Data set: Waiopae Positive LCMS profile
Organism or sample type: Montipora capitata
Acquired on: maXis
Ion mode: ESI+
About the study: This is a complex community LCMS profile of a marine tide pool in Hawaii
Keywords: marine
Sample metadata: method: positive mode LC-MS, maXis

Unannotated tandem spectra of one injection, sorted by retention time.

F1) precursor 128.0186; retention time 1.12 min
over 20%: 77.9412 80.9898 83.0481 84.9635 86.9878 99.0063 108.9901 110.0073 110.0243 110.0555 111.0109 126.0597 128.0206
up to 20%: 113.0608 113.9505 126.1289

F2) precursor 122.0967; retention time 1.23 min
over 20%: 105.0700 106.0727 122.0966
up to 20%: 84.9598 86.9960 88.0203 93.8982 100.0239 102.0324 106.9242 111.0350

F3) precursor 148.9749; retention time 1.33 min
over 20%: 84.0405 84.9588 89.9428 116.9674 118.9650 130.0224 130.0582 130.9691 131.0100 131.9311 131.9539 132.0022 148.9747
up to 20%: 117.0663

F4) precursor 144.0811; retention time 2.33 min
over 20%: 121.9679 122.0184 124.0896 144.0821
up to 20%: 79.0193 84.9544 91.0493 103.9545 105.9355 111.0382 113.1010 114.0950 115.0527 117.9781 125.9883 126.9678 129.0894 131.9607 142.0458

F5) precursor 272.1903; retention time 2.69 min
over 20%: 86.0962 109.1001 133.0477 146.1221 153.1164 166.1343 170.0164 171.1278 175.0754 176.1056 176.1452 202.1044 205.0776 207.1701 212.9799 217.0823 219.1172 221.7416 225.0374 228.1802 229.1333 239.8349 241.0404 245.1169 248.1709 250.1544 256.0921 260.7460

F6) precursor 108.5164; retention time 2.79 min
over 20%: 77.9988 90.9487 95.0326 98.0156

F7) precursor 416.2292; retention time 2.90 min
over 20%: 86.0944 114.0567 176.0909 202.1043 216.1214 286.1412 298.2002 416.2268
up to 20%: 123.1149 136.0670 145.0498 148.0611 173.0530 187.1448 217.1230 227.0285 228.1264 242.1452 247.1323 275.1538 317.2209 341.8145 344.1602 358.6965 363.1918 387.1007 389.2435 398.1835

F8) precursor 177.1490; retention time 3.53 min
over 20%: 101.0981 124.0849 136.0729 153.0156 162.9867 167.0479 174.0770 177.1507
up to 20%: 74.9751 99.0893 101.9440 145.8410 148.9744 150.0150 158.0093 160.9900

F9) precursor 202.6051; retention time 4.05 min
over 20%: 101.9461 105.0654 119.0864 120.0954 127.0283 132.9653 147.1124 154.1394 162.9971 169.9803 175.1124 178.9537 178.9937 183.1058 184.1503 186.0068 186.1343 191.0905 193.0691 196.9747
up to 20%: 127.0439 155.0244 161.9630

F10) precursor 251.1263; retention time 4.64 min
over 20%: 117.0922 135.1132 179.1189 209.1442 210.0855 217.1325 240.0910 245.9804 251.1264
up to 20%: 115.0506 117.9565 132.0933 134.1097 145.1050 147.1143 153.0134 173.1002 191.1016 192.0704 195.0914 208.1303 209.0148 211.1272 211.1706 213.1254 223.0259 227.9824 242.1937

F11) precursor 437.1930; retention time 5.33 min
over 20%: 243.0678 437.1928
up to 20%: 155.0005 189.0044 196.0978 199.0183 209.0876 215.0424 216.1839 225.0657 227.0551 228.0581 242.0791 243.0327 243.1031 245.0665 245.1084 246.0718 247.0647 268.0848 286.1313 287.2127 303.1211 395.1852 396.1896 397.1848 399.1917 425.2349

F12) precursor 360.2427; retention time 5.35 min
over 20%: 95.0849 105.0674 107.0787 112.1240 135.1176 141.1324 144.0817 167.0325 187.1012 197.0595 199.1155 209.0901 227.1004 245.1027 245.1277 262.1736 296.1947 299.1346 307.2010 317.1747 319.1430 321.2137 321.2458 332.0985 339.1397 342.1562 351.2340 358.2144

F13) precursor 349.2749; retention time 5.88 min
over 20%: 95.0851 102.0446 123.1148 133.1008 139.0757 179.0844 179.1469 203.0784 229.1940 263.0570 263.0860 266.1588 277.0804 279.8709 291.0972 293.2205 303.2682 309.1640 331.2640 347.1748 349.2765
up to 20%: 106.0625 107.0847 123.0839 135.0763 165.0702 286.6945 326.2444

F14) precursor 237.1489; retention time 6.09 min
over 20%: 91.0535 93.0746 104.9983 105.0688 107.0909 109.0962 111.0844 118.0711 119.0930 120.0890 121.1153 123.1148 132.9792 133.1022 142.0578 151.1126 159.1038 161.1315 178.1357 179.1422 180.1044 221.1592 237.1504
up to 20%: 147.1095 167.0675 174.0119 219.1384 219.1884

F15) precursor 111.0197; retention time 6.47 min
over 20%: 88.0203 91.0114 97.0073 97.0300 98.0118 98.9589 99.0171 100.0121 109.0172 109.1003
up to 20%: 108.8720

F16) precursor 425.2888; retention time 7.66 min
over 20%: 425.2906
up to 20%: 75.0424 76.0447 85.1011 95.0521 117.0685 142.0956 143.0905 218.0740 231.1184 235.0953 249.2343 255.1579 281.1862 284.0944 295.7367 307.1805 337.0197 389.1418 392.6602 402.2370 403.3544 407.2172 412.2683 414.2570 423.2627 423.2941 423.4413

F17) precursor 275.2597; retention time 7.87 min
over 20%: 89.0624 218.1650 233.1269 257.2540
up to 20%: 83.9931 146.1007 149.1228 181.1657 186.1805 211.1936 217.1031 221.1561 229.1126 235.1624 258.2417 258.2641

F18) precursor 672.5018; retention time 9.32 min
over 20%: 105.0688 159.0890 176.1564 188.0359 223.1481 267.1690 279.1865 296.1820 324.2367 402.2803 404.2970 430.3076 431.3593 457.3413 544.3831 545.3836 651.5018 669.5622 672.5055
up to 20%: 210.0831 210.1349 274.2384 294.1324 339.2800 417.3393 428.3601 429.3299 432.8845

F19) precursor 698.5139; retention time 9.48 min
over 20%: 456.3271 457.3265 570.3943 571.3959 698.5120
up to 20%: 105.0721 124.0796 147.1142 226.1685 274.1851 282.2307 298.2072 319.2997 322.2169 350.2662 366.3020 385.2643 458.3358 461.3135 467.4106 552.3821 567.3398 570.7976 570.9306 651.4799 695.4672 695.5176 696.5515

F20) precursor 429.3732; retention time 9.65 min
over 20%: 99.1174 125.1352 135.0811 137.0572 137.1038 165.0921 175.1110 177.0842 178.1279 187.1616 190.0928 190.1099 191.1114 207.1136 275.2006 283.1506 289.2133 346.2927 401.3449 427.3708 429.3731
up to 20%: 95.0833 149.0997 163.1129 166.0862 205.1208 234.1333 304.2365

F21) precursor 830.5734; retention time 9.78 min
over 20%: 166.1003 598.4150 828.5692 830.5721 830.5793
up to 20%: 97.1028 116.0814 165.1172 167.1038 211.0731 220.0377 226.1376 270.1510 274.1467 282.2385 288.1595 316.1553 409.4205 486.2768 502.2971 608.4205 647.6312 658.4512 715.4283 755.5043 768.5692 802.3088 827.5800

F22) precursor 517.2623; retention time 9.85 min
over 20%: 488.2189 489.2226 517.2573
up to 20%: 143.0172 144.0187 183.1218 198.0880 229.2026 283.2100 329.2085 330.2387 331.3308 338.1664 347.2229 391.1836 393.3771 431.2307 446.2186 460.2290 464.3073 471.2246 474.2052 489.4193 490.3083 513.9161 515.4326 515.4814 515.5401
